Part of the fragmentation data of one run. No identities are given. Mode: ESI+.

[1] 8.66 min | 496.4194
{283.1772, 100}
{89.0611, 53}
{496.4147, 51}
{133.0860, 43}
{479.3810, 34}
{177.1129, 24}
{104.1057, 11}
{45.0362, 10}
{85.1024, 5}
{479.4214, 4}
{111.1198, 4}

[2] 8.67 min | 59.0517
{43.0205, 100}
{42.0139, 13}
{41.0408, 4}
{59.0542, 4}

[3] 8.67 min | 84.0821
{42.0375, 100}
{41.0422, 20}
{43.0584, 17}
{57.9370, 8}
{53.0075, 4}

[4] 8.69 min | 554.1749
{355.0695, 100}
{371.0984, 74}
{266.9979, 48}
{223.0643, 42}
{281.0500, 40}
{256.2649, 39}
{207.0336, 31}
{73.0490, 11}
{265.0185, 7}
{297.0903, 7}
{429.0823, 5}
{297.0782, 4}
{257.2697, 4}
{341.0199, 4}
{519.1375, 3}
{80.0506, 3}
{265.2554, 3}

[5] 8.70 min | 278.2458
{99.0448, 100}
{79.0577, 14}

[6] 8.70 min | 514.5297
{257.2675, 100}
{258.2704, 99}
{259.2738, 40}
{256.2627, 27}

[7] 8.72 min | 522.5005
{394.8750, 100}
{267.2482, 48}
{403.8780, 43}
{522.5081, 39}
{278.2311, 29}
{404.3855, 26}
{276.2467, 23}
{395.3763, 16}
{419.3377, 10}
{267.1868, 8}
{395.4019, 7}
{256.2693, 6}
{239.1495, 6}
{256.2560, 4}

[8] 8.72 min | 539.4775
{256.2629, 100}
{257.2654, 80}
{284.2925, 47}
{258.2680, 37}
{283.2838, 24}
{282.2845, 17}
{266.2552, 13}
{248.2503, 10}
{267.2598, 9}
{282.2716, 8}
{412.3540, 8}
{158.0151, 6}
{411.8416, 5}
{69.0718, 5}
{170.0148, 4}
{172.0298, 4}
{265.2525, 4}
{284.3348, 3}
{125.0992, 3}
{411.8582, 3}

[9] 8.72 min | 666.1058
{410.8473, 100}
{648.6508, 72}
{393.3353, 33}
{411.3506, 28}
{256.2629, 26}
{419.8506, 26}
{257.2687, 19}
{538.4823, 17}
{310.1807, 16}
{411.8514, 15}
{258.2654, 15}
{401.3516, 15}
{383.3973, 14}
{606.3780, 14}
{411.3347, 11}
{211.1424, 11}
{283.2296, 9}
{282.7330, 9}
{411.3765, 7}
{168.0133, 7}
{538.9828, 6}
{256.2498, 6}

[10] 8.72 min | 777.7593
{522.5013, 100}
{523.0034, 54}
{394.8761, 44}
{395.3769, 15}
{267.2468, 10}
{403.8742, 8}
{403.8892, 5}

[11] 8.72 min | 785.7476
{530.4899, 100}
{402.8641, 62}
{530.9902, 32}
{275.2383, 29}
{523.0056, 21}
{522.5100, 20}
{403.8787, 18}
{403.3669, 18}
{395.3786, 12}
{394.8888, 11}
{658.1222, 7}
{404.3708, 6}
{275.7346, 6}
{394.8618, 6}
{284.2401, 3}
{256.2622, 3}

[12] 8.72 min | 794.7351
{539.4777, 100}
{256.2629, 58}
{567.4365, 56}
{411.8498, 39}
{539.9796, 32}
{538.9824, 9}
{412.3554, 9}
{420.8567, 9}
{411.3587, 8}
{568.4449, 8}
{410.8512, 7}
{538.4778, 6}
{312.1838, 5}
{667.1067, 5}
{667.6071, 4}

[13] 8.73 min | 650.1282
{522.4976, 100}
{394.8742, 74}
{395.1843, 69}
{523.0055, 42}
{403.8817, 26}
{267.2489, 18}
{395.3796, 17}
{256.2657, 17}
{632.4758, 15}
{267.7411, 12}
{404.3878, 9}
{395.1524, 7}

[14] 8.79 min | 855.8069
{574.5325, 100}
{575.0350, 54}
{433.8970, 35}
{434.3999, 18}
{293.2632, 10}
{442.9037, 7}
{443.4004, 4}
{293.7607, 4}

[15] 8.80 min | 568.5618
{284.2864, 100}
{286.3028, 80}
{283.2892, 57}
{287.2859, 34}
{285.2818, 27}
{286.3136, 20}
{111.1163, 17}
{282.2805, 13}
{69.0723, 13}
{267.2511, 13}
{70.0748, 7}
{243.2314, 6}
{109.0989, 4}
{96.0868, 4}

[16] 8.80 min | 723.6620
{441.8864, 100}
{583.0525, 58}
{301.2529, 54}
{442.3920, 42}
{301.2668, 35}
{301.7524, 30}
{280.2646, 17}
{441.3632, 16}
{107.0513, 10}
{121.1030, 6}

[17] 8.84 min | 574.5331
{556.4644, 100}
{293.2644, 61}
{433.9043, 41}
{538.4284, 31}
{282.2819, 27}
{265.2544, 26}
{442.9040, 25}
{538.4628, 25}
{304.2434, 18}
{300.3003, 18}
{293.7661, 18}
{280.1986, 18}
{211.1738, 15}
{302.2690, 9}
{133.0997, 6}
{434.4002, 6}

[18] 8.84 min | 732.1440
{450.8691, 100}
{697.4266, 98}
{339.2101, 84}
{591.5043, 73}
{619.4674, 43}
{451.3763, 43}
{282.2794, 26}
{107.0484, 18}
{310.2340, 15}
{282.2937, 14}
{451.3465, 12}
{338.2095, 11}
{309.7280, 10}
{223.2432, 9}
{592.0165, 7}
{338.1965, 5}
{310.7368, 5}

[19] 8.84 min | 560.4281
{149.0233, 100}
{279.1581, 89}
{205.0859, 32}
{560.4302, 15}
{304.2589, 14}
{89.0642, 14}
{251.1902, 13}
{245.2369, 13}
{283.2817, 10}
{282.2700, 10}
{261.1731, 10}
{223.0882, 9}
{205.1018, 9}
{167.0332, 8}
{145.1306, 7}
{83.0841, 6}
{103.0401, 4}

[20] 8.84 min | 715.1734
{574.5328, 100}
{293.2659, 68}
{433.8941, 38}
{282.2914, 29}
{181.0891, 26}
{434.3958, 22}
{293.7681, 22}
{302.2742, 17}
{575.0562, 15}
{304.2379, 11}
{293.7512, 11}
{107.0477, 7}
{304.2625, 4}

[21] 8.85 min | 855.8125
{574.5358, 100}
{575.0353, 70}
{433.9004, 62}
{434.4016, 20}
{293.2620, 16}
{442.9073, 12}
{384.3374, 11}
{572.7300, 10}
{293.7632, 6}
{443.4030, 3}

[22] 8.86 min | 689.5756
{250.1772, 100}
{221.1768, 65}
{266.1696, 59}
{408.3145, 59}
{362.3001, 39}
{222.1772, 26}
{136.0678, 22}
{629.4725, 21}
{408.2830, 19}
{406.2910, 19}
{407.3741, 17}
{283.2959, 14}
{220.1654, 13}
{81.0187, 12}
{689.5828, 11}
{409.1977, 9}
{406.2658, 9}
{165.1077, 8}
{581.5383, 7}
{209.1243, 6}
{206.1508, 6}
{201.1622, 6}

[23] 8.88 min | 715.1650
{574.5327, 100}
{433.8978, 58}
{575.0363, 52}
{293.2632, 43}
{434.4006, 26}
{302.2677, 14}
{442.8999, 14}
{293.7640, 12}
{304.2480, 12}
{697.5688, 7}
{181.0844, 5}
{443.3992, 5}
{147.0881, 5}
{302.7677, 5}
{223.1263, 5}
{679.5850, 5}
{133.0633, 4}
{434.2629, 4}
{434.1459, 3}

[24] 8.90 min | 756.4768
{282.2802, 100}
{247.2430, 25}
{457.1996, 22}
{265.2515, 21}
{163.0753, 19}
{475.2676, 18}
{149.1315, 13}
{133.0638, 12}
{307.1284, 11}
{325.1398, 8}
{81.0730, 8}
{97.1036, 8}
{267.1000, 7}
{135.1140, 7}
{121.0999, 6}
{457.3148, 6}
{457.3382, 6}
{456.3669, 6}
{189.0857, 5}
{83.0866, 5}
{139.1155, 4}
{475.3600, 4}

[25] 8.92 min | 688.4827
{653.4348, 100}
{671.4474, 29}
{379.2513, 11}
{387.2900, 6}
{141.0888, 5}
{671.4205, 5}
{461.3473, 4}
{407.2999, 4}
{461.3120, 4}
{95.0859, 3}
{635.4282, 3}
{355.2795, 3}

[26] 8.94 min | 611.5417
{330.2774, 100}
{298.2731, 13}
{280.2607, 9}
{304.2660, 8}
{161.1312, 6}
{283.2825, 5}
{593.5229, 5}
{296.2599, 5}
{576.4595, 5}
{81.0710, 5}
{133.1012, 5}
{95.0872, 5}
{123.1179, 5}
{128.1416, 4}
{175.1475, 4}
{179.1488, 4}
{282.2849, 4}
{281.2476, 4}
{83.0882, 4}
{135.1232, 4}
{355.0611, 3}
{97.1016, 3}

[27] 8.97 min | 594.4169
{282.2791, 100}
{265.2540, 15}
{247.2426, 11}
{379.3880, 7}
{128.1070, 4}
{135.1192, 4}
{415.4049, 4}
{97.1027, 4}
{184.1714, 3}
{142.1241, 3}
{291.2717, 3}
{376.3050, 3}
{95.0862, 3}
{165.1639, 3}
{111.1199, 3}

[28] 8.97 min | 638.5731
{282.2774, 100}
{247.2512, 13}
{132.1042, 11}
{265.2546, 8}
{603.4608, 7}
{125.1018, 7}
{621.4594, 6}
{109.1014, 5}
{620.5370, 4}
{283.2687, 4}
{204.0859, 3}
{97.1024, 3}

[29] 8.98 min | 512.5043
{512.4986, 100}
{283.2604, 37}
{256.2607, 37}
{102.0909, 3}
{274.2734, 3}
{88.0744, 2}

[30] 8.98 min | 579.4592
{561.5125, 100}
{283.2612, 90}
{283.2837, 68}
{512.4971, 66}
{298.2874, 60}
{280.2629, 29}
{297.2998, 27}
{256.2781, 25}
{235.1437, 24}
{284.2831, 20}
{156.1339, 19}
{274.2778, 19}
{325.2442, 14}
{296.2896, 13}
{296.3065, 13}
{274.2626, 13}
{107.0886, 12}
{256.2634, 9}
{526.4341, 9}
{512.4763, 9}
{111.1197, 8}
{95.0878, 8}

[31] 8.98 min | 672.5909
{355.3004, 100}
{282.2806, 22}
{117.0694, 11}
{337.2854, 6}
{247.2451, 5}
{391.2044, 5}
{391.3114, 5}
{265.2515, 4}
{223.1359, 4}
{131.0851, 4}
{281.2443, 4}
{271.2139, 4}
{187.1518, 4}
{91.0550, 4}
{147.0818, 4}
{149.0254, 4}
{169.0958, 3}
{373.3061, 3}

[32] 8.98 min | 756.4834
{282.2780, 100}
{475.3197, 53}
{418.2454, 39}
{721.5844, 31}
{247.2427, 26}
{362.1877, 21}
{474.2821, 16}
{265.2496, 14}
{307.1342, 13}
{363.1924, 11}
{189.0918, 11}
{419.2534, 11}
{163.0733, 11}
{474.3247, 10}
{295.1371, 9}
{135.1139, 9}
{119.0492, 8}
{721.5294, 7}
{145.0658, 7}
{457.3857, 7}
{756.4901, 6}
{457.1986, 6}

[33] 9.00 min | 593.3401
{593.3449, 100}
{575.3961, 51}
{394.3241, 47}
{268.1801, 29}
{375.2924, 20}
{109.1012, 20}
{387.3001, 18}
{575.5367, 17}
{316.2822, 17}
{279.2299, 16}
{278.2466, 16}
{81.0693, 14}
{209.1336, 14}
{305.2238, 12}
{575.5155, 11}
{250.1734, 11}
{139.1121, 11}
{235.1515, 11}
{444.3935, 10}
{110.1062, 10}
{375.3167, 9}
{166.1236, 9}

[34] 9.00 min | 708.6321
{427.3546, 100}
{409.3441, 13}
{427.3185, 11}
{690.5601, 10}
{391.3573, 10}
{282.2885, 6}
{383.3169, 6}
{673.5847, 5}
{109.0641, 4}
{282.2760, 4}
{311.2321, 4}
{654.5963, 4}
{271.2106, 4}

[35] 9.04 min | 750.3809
{671.3342, 100}
{80.0502, 73}
{750.3876, 71}
{431.2251, 65}
{105.0726, 35}
{733.6062, 34}
{714.4815, 22}
{270.2816, 22}
{285.1685, 18}
{111.0458, 15}
{578.5499, 15}
{271.1540, 14}
{469.3143, 14}
{578.5279, 10}
{249.1131, 10}
{551.2776, 10}
{549.2698, 10}
{129.0510, 10}
{433.3925, 9}
{411.2133, 8}
{270.2988, 7}
{119.0888, 7}

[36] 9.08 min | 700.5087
{664.5829, 100}
{682.5889, 22}
{384.3282, 17}
{385.3305, 15}
{383.3102, 13}
{400.3446, 12}
{402.3561, 12}
{401.3487, 11}
{665.5958, 11}
{399.3394, 9}
{382.3090, 9}
{682.6201, 8}
{663.5893, 5}
{256.2621, 5}
{647.5550, 4}
{405.3329, 3}
{665.4742, 3}
{131.0840, 3}

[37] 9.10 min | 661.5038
{644.4262, 100}
{203.1377, 75}
{382.1573, 26}

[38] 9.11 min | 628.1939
{355.0710, 100}
{371.1031, 57}
{267.0011, 35}
{281.0508, 26}
{341.0161, 25}
{223.0646, 23}
{445.1169, 20}
{429.0918, 16}
{207.0323, 12}
{73.0489, 11}
{297.0824, 7}
{147.0661, 3}

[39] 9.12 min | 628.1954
{355.0705, 100}
{371.1028, 67}
{267.0005, 35}
{281.0529, 30}
{223.0647, 26}
{341.0211, 23}
{445.1210, 16}
{429.0902, 14}
{207.0330, 12}
{73.0486, 9}
{297.0831, 6}

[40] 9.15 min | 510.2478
{163.0756, 100}
{133.0641, 73}
{121.0698, 56}
{107.0497, 52}
{145.0660, 46}
{325.1390, 38}
{181.0843, 35}
{475.4316, 34}
{159.0793, 33}
{93.0734, 27}
{369.1717, 27}
{91.0560, 27}
{492.4461, 23}
{475.2051, 23}
{469.3293, 23}
{105.0734, 20}
{119.0494, 19}
{95.0859, 17}
{121.1032, 15}
{115.0528, 11}
{225.1149, 11}
{163.1471, 9}

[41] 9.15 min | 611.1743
{355.0686, 100}
{356.0681, 89}
{280.2585, 53}
{371.0971, 44}
{223.0665, 33}
{611.1731, 28}
{279.2368, 26}
{296.2562, 25}
{281.0488, 22}
{73.0455, 22}
{266.9917, 19}
{221.0882, 18}
{267.0125, 16}
{155.1041, 15}
{222.0883, 15}
{147.0626, 14}
{109.1005, 14}
{155.1136, 12}
{81.0736, 12}
{161.1323, 11}
{135.1142, 11}
{128.1451, 9}

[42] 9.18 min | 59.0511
{43.0201, 100}
{42.0131, 16}
{59.0504, 10}
{41.0419, 8}
{44.0292, 5}

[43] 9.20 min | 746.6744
{665.5978, 100}
{701.6171, 45}
{384.3276, 35}
{401.3528, 32}
{683.6077, 19}
{746.6733, 7}
{355.3035, 3}

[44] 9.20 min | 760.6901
{665.5964, 100}
{701.6179, 48}
{384.3279, 43}
{401.3520, 35}
{683.6070, 18}
{760.6888, 8}
{355.3011, 3}

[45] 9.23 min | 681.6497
{645.6224, 100}
{381.3813, 39}
{681.6430, 26}
{663.6338, 25}
{364.3558, 16}
{100.1129, 8}

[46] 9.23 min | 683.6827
{647.6331, 100}
{665.6316, 42}
{382.3876, 23}
{383.3897, 16}
{381.3846, 15}
{384.3270, 13}
{645.6194, 13}
{401.3535, 8}
{364.3576, 6}
{365.3600, 5}
{100.1131, 5}
{366.3646, 3}

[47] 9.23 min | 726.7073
{645.6262, 100}
{681.6465, 81}
{663.6385, 32}
{381.3854, 31}
{647.6238, 6}
{382.3857, 6}
{364.3582, 6}
{383.3864, 5}
{100.1139, 3}

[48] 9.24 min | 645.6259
{645.6246, 100}
{381.3792, 70}
{364.3587, 18}
{100.1113, 10}
{117.1369, 4}

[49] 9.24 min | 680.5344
{645.6281, 100}
{381.3835, 26}
{663.6428, 16}
{447.3525, 15}
{663.4958, 14}
{644.6015, 9}
{364.3609, 9}
{663.6105, 8}
{662.6165, 7}
{217.1550, 6}
{419.3603, 6}
{644.6255, 4}
{663.5222, 4}
{627.6309, 3}

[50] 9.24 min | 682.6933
{646.6293, 100}
{382.3876, 45}
{664.6417, 31}
{381.3847, 18}
{365.3609, 8}
{100.1133, 5}
{364.3593, 5}

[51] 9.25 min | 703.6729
{667.6027, 100}
{385.3323, 34}
{386.3348, 28}
{402.3578, 23}
{685.6145, 20}
{403.3613, 16}
{384.3278, 9}
{401.3543, 6}
{665.5950, 5}
{356.3055, 4}

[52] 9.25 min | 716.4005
{703.6326, 100}
{699.3658, 25}
{119.0872, 15}
{385.3300, 13}
{384.3255, 11}
{386.3283, 10}
{667.6030, 10}
{681.6122, 6}
{431.2238, 6}
{285.1672, 5}
{663.5850, 4}
{565.3079, 4}
{145.1013, 3}
{699.5941, 3}
{357.3001, 3}

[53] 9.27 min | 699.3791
{663.5782, 100}
{681.5911, 37}
{411.3686, 26}
{401.3546, 23}
{399.3385, 22}
{384.3232, 20}
{411.3516, 11}
{382.3067, 9}
{681.5375, 8}
{119.0845, 8}
{663.6383, 6}
{367.3000, 6}
{105.0710, 6}
{681.6432, 5}
{645.5585, 5}
{417.3577, 5}
{586.4217, 5}
{682.4843, 4}
{682.5212, 4}
{355.3011, 4}
{380.3627, 3}
{159.1200, 3}

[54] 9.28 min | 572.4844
{554.4786, 100}
{536.4652, 22}
{282.2806, 18}
{572.4795, 14}
{555.4099, 11}
{264.2721, 10}
{300.2845, 8}
{537.4769, 8}
{265.2520, 5}
{227.1987, 5}
{554.5287, 5}
{490.4570, 4}
{89.0601, 4}
{555.3734, 4}
{95.0892, 3}
{109.0999, 3}

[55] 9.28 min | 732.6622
{665.5955, 100}
{384.3270, 45}
{701.6182, 38}
{401.3554, 30}
{683.6043, 20}
{714.5416, 9}
{679.6135, 8}
{697.5594, 8}
{697.5063, 7}
{714.6270, 5}
{367.2987, 5}
{715.5189, 4}
{267.1940, 4}
{732.6647, 3}
{703.6074, 3}

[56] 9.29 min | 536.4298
{536.4252, 100}
{489.4265, 46}
{281.0504, 28}
{284.2975, 22}
{489.4534, 14}
{326.9703, 13}
{419.3634, 11}
{147.0635, 10}
{416.3578, 8}
{341.0328, 7}
{207.0317, 7}
{415.0245, 6}
{221.0826, 5}
{427.2399, 5}
{407.3474, 5}
{483.4114, 3}
{145.0743, 3}
{319.2627, 3}
{415.0489, 2}
{93.0698, 1}
{347.3018, 1}

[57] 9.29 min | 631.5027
{284.2960, 100}
{220.1337, 11}
{334.2338, 10}
{318.2455, 9}
{310.3160, 8}
{275.2808, 7}
{206.1161, 6}
{613.4055, 5}
{293.2729, 4}
{363.2581, 4}
{336.2626, 4}
{102.0925, 3}
{194.1157, 3}

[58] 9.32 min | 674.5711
{149.0239, 100}
{391.2788, 68}
{391.2990, 42}
{167.0356, 30}
{561.4080, 18}
{279.1610, 16}
{71.0894, 12}
{575.4283, 12}
{113.1335, 11}
{461.3388, 11}
{365.2888, 9}
{355.3011, 9}
{638.5814, 8}
{284.2945, 8}
{261.1484, 7}
{332.2866, 7}
{383.2007, 5}
{133.0584, 4}
{639.5757, 3}

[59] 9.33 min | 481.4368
{172.1313, 100}
{155.1069, 79}
{109.1020, 34}
{67.0579, 15}
{310.3095, 6}
{137.0963, 5}
{95.0903, 3}

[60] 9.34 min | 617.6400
{333.2963, 100}
{332.2845, 68}
{334.3032, 63}
{307.2740, 18}
{308.3049, 17}
{332.3083, 12}
{306.2746, 10}
{310.3132, 7}
{273.1830, 4}

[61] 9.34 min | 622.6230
{312.3176, 100}
{311.3134, 78}
{313.3197, 37}
{295.2900, 12}
{294.2858, 11}
{277.2784, 10}
{276.2747, 8}
{83.0855, 5}
{310.3115, 5}
{293.2810, 5}
{275.2747, 4}
{97.1024, 4}
{296.2973, 4}
{95.0855, 3}
{98.1066, 3}

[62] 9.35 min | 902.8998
{284.2939, 100}
{310.3092, 68}
{593.5978, 11}
{293.2850, 7}
{275.2707, 6}
{619.6169, 6}
{619.5879, 4}

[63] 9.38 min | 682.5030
{646.6304, 100}
{664.6394, 30}
{382.3889, 25}
{381.3855, 9}
{365.3607, 6}
{364.3581, 5}
{310.3113, 5}
{665.5179, 4}
{100.1134, 4}

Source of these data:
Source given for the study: unidentified soil organisms
MS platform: TripleTOF 5600
Study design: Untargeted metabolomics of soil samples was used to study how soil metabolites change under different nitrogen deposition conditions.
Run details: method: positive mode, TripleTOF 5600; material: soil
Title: Nitrogen deposition soil samples
Tags: untargeted soil metabolomics
Accession: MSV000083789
